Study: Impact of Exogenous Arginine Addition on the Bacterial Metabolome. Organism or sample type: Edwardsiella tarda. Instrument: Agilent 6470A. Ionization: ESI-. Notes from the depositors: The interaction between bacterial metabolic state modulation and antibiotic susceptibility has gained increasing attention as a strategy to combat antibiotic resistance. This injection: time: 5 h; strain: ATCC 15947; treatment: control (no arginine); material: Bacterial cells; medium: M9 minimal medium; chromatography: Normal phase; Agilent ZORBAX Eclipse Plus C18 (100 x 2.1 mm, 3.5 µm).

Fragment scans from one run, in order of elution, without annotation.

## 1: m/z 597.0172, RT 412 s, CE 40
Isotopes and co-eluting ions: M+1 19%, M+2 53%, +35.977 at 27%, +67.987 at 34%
218.9473 100
597.0154 50
312.9916 41
364.9846 39
332.9962 37
392.9781 36
152.9948 31
432.9906 28
373.0082 28
314.9884 24
452.9897 22
412.9786 21
166.9912 20
352.9980 19
577.0186 19
473.0075 19
78.9579 19
326.9865 18
231.0064 18
516.9940 18
116.9956 18
300.9883 17
182.9674 16
92.9945 15
537.0021 15
430.9817 15

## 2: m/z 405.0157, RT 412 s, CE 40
364.9801 100
384.9886 79
219.0531 58
276.9865 40
324.9863 39
344.9803 38
200.8797 35
268.8679 28
240.9881 28
278.9858 26
304.9849 26
290.9862 23
296.9962 22
316.9840 22
266.9861 19
281.0028 18
260.9930 16
314.9865 16
268.9827 16
172.8847 15
204.9896 14
318.9807 12
252.9889 11
257.0038 10
68.9944 9
228.9875 9
108.9892 9
288.9895 9

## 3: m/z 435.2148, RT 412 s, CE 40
267.2332 100
267.1971 35
78.9578 8
414.9793 7
311.9747 6
110.9839 5
167.0103 5
374.9895 4
268.2337 4
185.0211 4
354.9797 4
394.9799 3
328.9805 3
286.9728 3
326.9869 3
290.9867 3
240.9895 2
284.9754 2
266.9859 2
278.9866 2
171.1375 2
366.9889 2
288.9899 1
334.9936 1
346.9929 1
368.1848 1
314.9865 1
216.9887 1

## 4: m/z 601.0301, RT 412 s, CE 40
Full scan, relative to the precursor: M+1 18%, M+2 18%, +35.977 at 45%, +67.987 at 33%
218.1478 100
267.1978 89
465.2455 81
268.2000 74
376.9814 62
464.2399 55
396.9854 46
416.9966 42
437.0013 40
78.9577 37
326.9863 32
601.0255 28
112.9844 27
457.0099 22
269.2130 20
290.9840 17
466.2563 16
412.9818 15
540.9965 15
521.0076 13
140.0108 13
388.9898 12
390.9791 12
302.9887 12
581.0103 12
291.9184 11
533.2292 11
338.9849 11

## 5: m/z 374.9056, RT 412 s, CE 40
354.9783 100
102.9556 92
314.9825 78
334.9894 51
240.9889 26
112.9846 25
306.9775 25
238.9307 22
326.9878 20
294.9979 19
264.9897 15
68.9945 14
290.9860 14
266.9847 12
268.9840 12
154.9920 12
238.9927 12
226.9915 12
274.9927 11
278.9815 11
220.9830 11
286.9931 10
336.9739 9
228.9883 9
246.9986 8
116.9944 8
308.9953 7
218.9867 7

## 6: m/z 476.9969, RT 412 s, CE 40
219.9265 100
436.9902 81
416.9841 77
396.9886 71
376.9866 67
457.0017 60
326.9870 37
340.9840 36
350.9896 36
290.9862 35
281.2116 32
264.9887 32
356.9926 31
302.9848 30
330.9808 30
348.9912 28
368.9810 27
300.9885 25
288.9880 24
308.9958 24
352.9841 22
266.9839 21
241.1799 20
322.9946 20
240.9885 19
388.9843 18
336.9885 17
316.9861 16

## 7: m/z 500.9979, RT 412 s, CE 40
500.9987 100
218.8693 80
440.9837 73
481.0005 52
461.0020 50
296.9959 46
420.9923 40
276.9894 37
400.9913 37
218.8964 33
356.9784 30
337.0082 29
290.9864 28
326.9863 26
328.9846 23
376.9809 23
396.9899 22
374.9882 20
364.9831 20
370.9872 19
317.0017 19
380.9838 19
302.9863 19
340.9908 18
312.9888 18
390.9773 18
216.9872 17
240.9870 17

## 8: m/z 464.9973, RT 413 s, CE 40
267.1968 100
268.1998 22
78.9578 18
196.0372 10
296.2669 8
140.0106 6
269.2121 4
267.2249 3
127.1114 3
214.0475 3
295.2641 2
152.9947 2
223.2059 2
125.0959 2
123.0802 1

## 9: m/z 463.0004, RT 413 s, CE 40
295.2640 100
267.1964 27
78.9577 6
462.9944 5
110.9838 3
185.0208 3
402.9799 3
196.0372 2
442.9914 2
218.1072 2
167.0105 2
422.9835 2
227.2009 2
218.1349 2
314.9874 1
296.2675 1
295.1837 1
362.9866 1
382.9934 1
290.9865 1

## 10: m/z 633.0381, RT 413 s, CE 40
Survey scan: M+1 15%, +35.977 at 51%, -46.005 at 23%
388.9839 100
428.9956 80
408.9910 73
224.8187 65
402.9771 51
448.9995 47
152.9952 44
216.9879 42
469.0066 42
352.9865 38
613.0273 38
573.0388 36
358.9911 36
276.2625 35
78.9577 34
222.9983 34

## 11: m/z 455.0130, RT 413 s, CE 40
287.2234 100
414.9789 61
434.9918 44
374.9853 38
394.9864 37
354.9787 37
290.9844 33
326.9871 32
328.9846 24
310.9944 24
227.2013 23
346.9914 22
330.9991 20
423.3173 17
304.9836 17
112.9845 16
286.9942 14
240.9895 13
92.9944 13
276.9873 11
288.9863 11
340.9839 10
334.9901 10
338.9850 10
366.9845 10
368.9783 9
302.9853 9
78.9577 9

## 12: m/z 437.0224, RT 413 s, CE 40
268.2361 100
376.9809 62
416.9871 56
269.2108 55
396.9866 46
218.0199 45
268.1995 37
171.1380 35
267.2335 33
290.9825 27
356.9933 26
78.9576 26
336.9903 25
326.9859 22
164.9258 21
369.1866 20
308.9948 18
288.9881 17
252.9894 17
266.9861 17
267.1969 15
172.1421 14
272.9950 14
218.0454 13
216.9883 13
316.9846 13
240.9880 13
352.9816 12

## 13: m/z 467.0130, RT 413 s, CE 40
269.2121 100
270.2154 41
78.9577 16
251.2013 13
196.0374 7
155.1065 7
140.0107 6
252.2045 6
214.0483 4
171.1012 4
426.9861 3
267.1969 3
446.9921 3
406.9848 2
169.1224 2
338.9862 2
268.2007 2
302.9882 2
290.9867 2
386.9901 2
152.9948 2
156.1109 2
340.9830 1
278.9869 1
366.9801 1
270.2496 1
216.9897 1

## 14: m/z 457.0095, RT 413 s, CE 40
376.9826 100
416.9845 90
436.9897 85
396.9862 66
356.9942 33
302.9867 29
336.9916 28
326.9855 27
290.9854 26
264.9896 23
300.9895 22
288.9895 20
308.9956 19
368.9850 19
388.9854 18
350.9878 16
352.9856 16
316.9838 16
348.9903 15
216.9887 15
68.9946 14
340.9831 14
266.9863 14
306.9807 14
192.9892 13
112.9835 13
252.9897 12
174.9556 12

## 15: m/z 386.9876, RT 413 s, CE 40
386.9863 100
366.9774 73
346.9899 37
326.9836 36
318.9822 17
290.9861 17
112.9843 16
316.9838 15
306.9848 15
278.9862 13
240.9879 10
252.9896 10
338.9864 9
219.1138 9
219.1579 8
258.9978 8
202.9926 7
302.9882 6
254.9857 6
224.7990 6
286.9917 6
222.9982 6
322.9941 6
92.9942 6
266.9870 6
276.9913 5
298.9899 5
136.8935 5

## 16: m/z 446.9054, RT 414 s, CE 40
174.9552 100
146.9600 45
242.9429 37
426.9863 13
298.9896 11
406.9819 11
290.9869 9
386.9913 9
340.9830 8
366.9872 7
310.9315 6
346.9938 5
338.9847 5
118.9650 5
283.0009 4
322.9940 4
358.9931 4
302.9867 4
252.9894 4
378.9774 3
326.9848 3
318.9822 3
288.9883 3
242.9874 3
234.9978 3
309.9822 3
300.9896 3
216.9882 3

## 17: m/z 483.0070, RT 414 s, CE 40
218.2661 100
402.9773 50
462.9914 44
442.9903 39
422.9932 38
382.9926 30
290.9868 28
362.9894 25
326.9857 22
288.9896 22
279.0048 21
78.9578 21
318.9789 20
338.9871 20
314.9864 19
267.1974 18
358.9930 18
354.9835 16
252.9886 14
68.9946 13
374.9943 12
356.9786 11
272.9940 11
414.9822 11
240.9893 11
266.9868 11
328.9809 11
378.9970 10

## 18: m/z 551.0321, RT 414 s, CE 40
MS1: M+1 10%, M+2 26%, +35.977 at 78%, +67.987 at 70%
326.9858 100
346.9939 60
387.0053 59
366.9990 51
490.9933 42
531.0116 41
450.9883 32
340.9821 32
78.9579 30
276.9891 28
510.9918 27
290.9866 26
470.9975 25
324.9887 23
362.9871 22
404.9833 20
314.9857 19
426.9793 19
112.9844 18
267.1957 18
430.9892 17
308.9960 17
66.0131 16
204.9871 16
178.9925 16
407.0074 15
59.8932 14
95.0990 14

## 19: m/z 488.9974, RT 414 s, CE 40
489.0027 100
253.2169 66
448.9873 61
468.9954 59
428.9756 55
388.9820 54
408.9887 48
148.9551 37
421.2346 33
78.9578 30
284.9311 25
314.9867 24
152.9945 23
360.9930 21
364.9821 20
204.9899 20
380.9811 19
352.9820 18
292.9845 17
352.8555 17
316.9826 17
340.9862 16
302.9840 15
102.9478 15
300.9893 15
120.9616 15
150.1973 14
362.9848 14

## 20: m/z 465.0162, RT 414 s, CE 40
267.1967 100
268.1997 23
78.9578 19
296.2672 15
196.0372 9
269.2118 7
140.0106 6
267.2315 6
295.2635 4
214.0481 3
127.1116 2
125.0958 2
297.2689 2
152.9950 2
223.2060 2
444.9870 2
404.9874 1
251.2019 1
364.9881 1
268.2330 1
57.0333 1
123.0801 1
424.9929 1

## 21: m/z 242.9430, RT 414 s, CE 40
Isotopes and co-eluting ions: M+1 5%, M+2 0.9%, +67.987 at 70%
174.9552 100
146.9600 78
118.9650 16
218.0122 7
202.9929 3
160.9767 3
222.9989 3
224.1646 2
194.9866 2
222.9787 1
116.9273 1
128.9943 1
92.9943 1
132.9807 1
181.1587 1
166.9919 1
225.1486 1
174.9092 1
116.9942 1
174.9915 1

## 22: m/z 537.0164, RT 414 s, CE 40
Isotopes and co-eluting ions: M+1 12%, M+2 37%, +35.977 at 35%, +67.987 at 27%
352.9831 100
218.7761 80
392.9966 63
372.9886 54
218.8028 50
476.9975 50
496.9937 49
413.0002 49
436.9905 48
302.9862 46
456.9942 37
112.9838 35
388.9876 29
78.9577 25
322.9909 25
516.9990 25
468.2641 22
350.9882 21
300.9904 21
364.9835 21
366.9833 20
416.9893 19
316.9865 19
180.9292 16
235.9026 15

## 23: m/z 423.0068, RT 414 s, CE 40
402.9823 100
152.9945 90
255.2323 86
382.9920 66
342.9777 63
314.9845 61
362.9845 58
78.9579 57
278.9859 40
254.2197 39
298.9914 36
266.9868 27
334.9936 26
276.9891 26
316.9848 26
253.2169 21
292.9828 21
228.9890 16
92.9941 15
264.9906 14
354.9876 13
352.9809 13
167.0094 13
290.9869 12
318.9976 11
296.9950 11
302.9866 11
268.9827 11

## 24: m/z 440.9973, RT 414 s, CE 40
400.9817 100
420.9861 77
380.9723 71
316.9833 67
314.9846 62
304.9135 58
174.9551 56
352.9852 50
266.9863 46
146.9599 43
243.1958 31
336.9910 30
264.9871 29
312.9898 26
340.9902 24
372.9926 23
360.9958 23
302.9857 22
152.9944 19
276.9890 18
216.9888 17
240.9875 16
78.9578 16
292.9840 16
154.9919 11
176.9949 10

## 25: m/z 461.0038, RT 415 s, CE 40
460.9977 100
400.9798 53
440.9859 49
219.1092 48
380.9764 38
420.9886 38
314.9869 29
302.9859 18
264.9893 18
219.1350 16
312.9881 15
352.9894 15
288.9890 15
276.9902 14
240.9885 13
296.9931 12
360.9915 12
332.9914 9
68.9944 9
223.9905 8
238.9944 8
115.9192 8
397.0135 8
216.9901 8
392.9903 8
202.9152 8
310.7373 7
247.0044 7

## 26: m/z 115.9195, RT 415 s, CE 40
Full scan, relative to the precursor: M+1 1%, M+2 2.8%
115.9197 100
99.9246 38
100.9248 1

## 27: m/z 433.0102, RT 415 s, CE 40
433.0038 100
284.9732 98
392.9809 36
352.9810 36
268.9426 35
412.9836 32
372.9872 24
364.9859 19
332.9969 18
306.9814 16
288.9901 15
240.9875 14
278.9862 13
302.9857 11
266.9869 10
276.9888 10
268.9818 10
324.9883 10
312.9899 10
256.9832 9
308.9939 8
326.9867 8
304.9822 8
228.9885 8
285.9742 7
116.9943 7
366.9799 7
316.9840 7

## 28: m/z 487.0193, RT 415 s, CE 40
218.8783 100
302.9852 84
446.9945 74
426.9864 71
466.9962 71
322.9923 71
406.9933 63
386.9909 57
363.0061 48
338.9890 43
340.9846 34
266.9857 31
218.9041 29
342.9968 29
366.9824 28
380.9828 24
316.9834 24
68.9947 22
78.9580 21
216.9883 19
376.9860 19
350.9839 19
290.9842 18
473.9445 16
402.9778 16
362.7731 15
135.8596 14
75.9422 13

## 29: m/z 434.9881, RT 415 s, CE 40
267.1962 100
267.2324 65
434.9933 9
78.9578 7
185.0211 6
110.9840 6
167.0104 5
414.9812 5
394.9875 4
374.9842 3
127.1116 3
354.9812 3
326.9835 3
311.9771 3
328.9815 2
290.9865 2
268.1996 2
223.2058 2
266.9877 1
346.9922 1
267.2852 1
267.1267 1
278.9844 1
308.9949 1

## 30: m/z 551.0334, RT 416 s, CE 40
217.7952 100
346.9926 48
326.9880 47
450.9942 42
530.9985 37
78.9578 37
217.7693 35
511.0056 31
340.9817 31
366.9969 26
407.0168 24
490.9956 22
471.0041 22
387.0035 21
61.9874 19
290.9850 18
360.9903 16
402.9870 15
410.9889 15
152.9955 14
440.9945 14
430.9940 14
276.9887 14
269.2104 13
196.0375 12
193.9799 10
108.9560 10
